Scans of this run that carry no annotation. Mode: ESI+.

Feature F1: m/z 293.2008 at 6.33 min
- 293.2019	100
- 215.0149	3
- 178.9948	3
- 177.1221	3
- 165.1214	13
- 164.1125	4
- 151.1064	6
- 149.1253	4
- 121.0591	5
- 119.0812	7
- 107.0783	3
- 105.0656	4
- 95.0449	6
- 93.0674	4

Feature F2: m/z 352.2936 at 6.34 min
- 311.1805	44
- 195.1147	59
- 187.1089	29
- 177.1047	48
- 165.1219	27
- 151.1082	31
- 149.0508	37
- 147.1102	29
- 133.0831	69
- 131.0811	27
- 123.1137	26
- 109.0974	26
- 105.0301	60
- 89.0571	100

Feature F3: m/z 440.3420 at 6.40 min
- 423.3238	18
- 283.1644	50
- 215.0190	12
- 180.9854	23
- 177.1035	34
- 152.9918	14
- 149.0567	16
- 133.0806	100
- 123.0764	11
- 105.0295	13
- 95.0850	11
- 95.0477	15
- 89.0573	72
- 85.0991	35

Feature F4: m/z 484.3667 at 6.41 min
- 467.3431	18
- 429.2786	8
- 419.2980	7
- 327.1882	21
- 229.2095	9
- 177.1050	36
- 149.0544	9
- 141.1579	10
- 135.1135	7
- 133.0808	100
- 105.0285	15
- 89.0570	56
- 85.0977	19
- 83.0804	8

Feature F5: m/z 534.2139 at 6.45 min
- 532.3456	1
- 531.3433	3
- 351.1312	3
- 347.0961	1
- 307.1052	1
- 278.0696	2
- 194.0815	1
- 193.0781	10
- 150.0568	10
- 149.0537	100
- 113.0552	3
- 105.0296	11

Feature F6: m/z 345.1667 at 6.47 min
- 345.1671	100
- 341.0898	3
- 290.1099	6
- 289.1079	48
- 233.0457	17
- 215.0355	8
- 175.1427	2
- 164.0723	9
- 163.0691	70
- 149.0532	3
- 109.0961	2
- 106.0322	8
- 105.0293	83
- 95.0459	3

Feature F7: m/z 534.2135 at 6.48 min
- 532.3481	2
- 531.3434	5
- 351.1319	4
- 347.1003	2
- 194.0817	2
- 193.0791	10
- 151.0604	1
- 150.0573	8
- 149.0538	100
- 113.0557	3
- 106.0331	1
- 105.0298	10

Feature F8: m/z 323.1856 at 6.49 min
- 211.0658	4
- 155.0047	13
- 137.9989	3
- 136.9946	100
- 109.0005	11
- 105.0297	2

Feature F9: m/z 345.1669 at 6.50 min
- 345.1664	66
- 343.2163	7
- 289.1066	27
- 233.0479	10
- 215.0399	5
- 164.0754	12
- 163.1052	3
- 163.0694	88
- 163.0232	3
- 149.0531	6
- 135.1113	3
- 121.0976	3
- 106.0338	8
- 105.0296	100

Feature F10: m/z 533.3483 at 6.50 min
- 533.3489	100
- 531.3428	16
- 531.2678	1
- 530.3291	2
- 415.2619	2
- 351.1313	3
- 193.0782	5
- 163.0695	1
- 150.0557	4
- 149.0539	52
- 113.0558	2
- 106.0334	1
- 105.0305	5
- 95.0814	1

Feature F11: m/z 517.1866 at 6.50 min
- 515.3485	46
- 515.2744	8
- 460.2377	4
- 459.2294	33
- 313.2641	3
- 233.0704	5
- 193.0774	6
- 184.0650	5
- 150.0585	13
- 149.0536	100
- 146.9765	7
- 113.0551	5
- 105.0296	14
- 104.1024	11

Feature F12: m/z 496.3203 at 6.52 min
- 496.3202	18
- 478.3103	4
- 314.2629	1
- 313.2614	5
- 258.0995	2
- 185.0693	7
- 184.0657	100
- 124.9947	7
- 105.1058	1
- 104.1030	24
- 86.0936	5

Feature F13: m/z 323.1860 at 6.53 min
- 215.0126	3
- 213.0426	8
- 211.0672	3
- 174.9932	4
- 157.9850	3
- 156.9834	100
- 155.0042	3
- 149.0512	2
- 138.9732	60
- 136.9939	25
- 128.9895	4
- 116.9897	2
- 110.9802	24
- 98.9804	46

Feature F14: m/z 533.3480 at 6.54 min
- 533.3489	100
- 531.3428	39
- 530.3328	6
- 499.3191	2
- 474.3121	2
- 473.3053	5
- 457.2698	4
- 417.2772	1
- 416.2666	6
- 415.2647	22
- 193.0759	2
- 184.0703	1
- 149.0530	10
- 89.0562	1

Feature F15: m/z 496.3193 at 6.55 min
- 496.3193	15
- 479.3145	1
- 478.3100	3
- 314.2628	1
- 313.2613	5
- 258.1001	2
- 185.0684	6
- 184.0654	100
- 124.9949	7
- 105.1062	2
- 104.1027	24
- 86.0933	6

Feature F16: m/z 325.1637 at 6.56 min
- 323.1676	4
- 215.0132	7
- 213.0420	9
- 178.9913	4
- 156.9831	100
- 155.0033	4
- 149.0518	10
- 147.1096	4
- 138.9740	64
- 136.9928	10
- 110.9797	20
- 105.0302	7
- 98.9808	41
- 95.0811	5

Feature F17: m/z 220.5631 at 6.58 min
- 216.0186	3
- 215.0137	100
- 209.0160	3
- 198.0056	6
- 197.0031	57
- 179.9951	3
- 178.9951	28
- 168.9870	11
- 160.9836	12
- 150.9770	15
- 106.0323	4
- 105.0305	52
- 95.0457	12
- 77.0361	6

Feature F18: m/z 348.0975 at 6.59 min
- 235.0214	3
- 233.0241	3
- 215.0129	20
- 197.0041	16
- 178.9905	9
- 166.0766	11
- 165.0732	20
- 164.0718	17
- 163.0679	27
- 149.0540	20
- 107.0353	9
- 106.0316	34
- 105.0292	100
- 95.0474	4

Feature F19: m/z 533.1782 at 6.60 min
- 521.1243	12
- 505.1208	6
- 504.1199	29
- 503.1160	100
- 399.0945	10
- 363.1153	9
- 362.1119	73
- 359.0648	5
- 215.0129	13
- 197.0029	7
- 164.0716	8
- 163.0681	69
- 106.0322	8
- 105.0290	92

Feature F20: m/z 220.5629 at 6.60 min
- 216.0167	7
- 215.0135	100
- 202.0063	3
- 198.0083	5
- 197.0036	72
- 183.9980	4
- 179.9975	5
- 178.9931	35
- 168.9860	10
- 160.9840	16
- 150.9768	16
- 105.0295	80
- 95.0447	16
- 77.0357	12

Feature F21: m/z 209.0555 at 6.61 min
- 198.0073	6
- 197.0041	38
- 183.9986	6
- 178.9936	22
- 160.9836	13
- 149.0534	21
- 106.0312	5
- 105.0285	100
- 95.0438	19
- 77.0356	7

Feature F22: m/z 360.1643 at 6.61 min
- 215.0128	11
- 197.0027	7
- 178.9934	4
- 164.0709	8
- 163.0678	91
- 160.9849	2
- 106.0324	6
- 105.0289	100
- 95.0453	2
- 77.0369	1

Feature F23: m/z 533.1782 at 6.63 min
- 531.3417	19
- 521.1235	14
- 504.1198	31
- 503.1158	100
- 399.0935	11
- 363.1150	9
- 362.1122	75
- 359.0664	7
- 215.0127	15
- 197.0022	8
- 164.0709	9
- 163.0679	75
- 106.0326	8
- 105.0287	96

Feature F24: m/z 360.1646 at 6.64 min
- 233.0211	1
- 215.0124	11
- 197.0020	7
- 178.9934	4
- 164.0706	8
- 163.0679	97
- 109.0963	1
- 106.0324	5
- 105.0289	100
- 95.0441	2
- 77.0355	2

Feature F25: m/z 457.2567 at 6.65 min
- 457.2570	100
- 454.1708	1
- 313.1473	1
- 291.1450	1
- 265.1304	1
- 247.1244	1
- 163.0682	1
- 149.0541	1
- 145.0596	1
- 105.0286	1

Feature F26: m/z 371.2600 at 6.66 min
- 371.2614	100
- 369.1643	1
- 237.1182	1
- 215.0131	1
- 197.0066	1
- 163.0689	8
- 149.0540	2
- 135.1093	1
- 135.0721	1
- 105.0294	15
- 95.0804	1
- 95.0447	1

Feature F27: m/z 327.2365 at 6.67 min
- 327.2348	100
- 311.1813	5
- 285.0538	5
- 215.0142	13
- 197.0053	8
- 163.0676	7
- 149.0531	14
- 145.0925	6
- 107.0829	6
- 105.0294	23

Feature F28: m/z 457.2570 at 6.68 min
- 457.2571	100
- 455.1753	2
- 454.1713	5
- 313.1459	1
- 105.0290	1

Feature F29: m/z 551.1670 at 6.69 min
- 548.3576	1
- 193.0773	7
- 163.0681	1
- 150.0562	11
- 149.0529	100
- 105.0290	11

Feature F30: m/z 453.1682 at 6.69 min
- 453.1680	100
- 331.1376	3
- 317.1812	5
- 295.0602	4
- 255.1486	2
- 217.0982	6
- 173.0712	3
- 163.1257	8
- 157.0795	4
- 155.0630	21
- 145.1160	7
- 111.0408	3
- 105.0295	2
- 89.0560	5

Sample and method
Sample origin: Homo sapiens
Mass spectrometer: maXis
Preparation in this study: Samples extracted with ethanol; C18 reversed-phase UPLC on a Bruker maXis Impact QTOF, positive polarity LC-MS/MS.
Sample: method: C18 RP-UPLC maXis Impact positive mode; material: feces; clinical group: healthy late preterm infant
MassIVE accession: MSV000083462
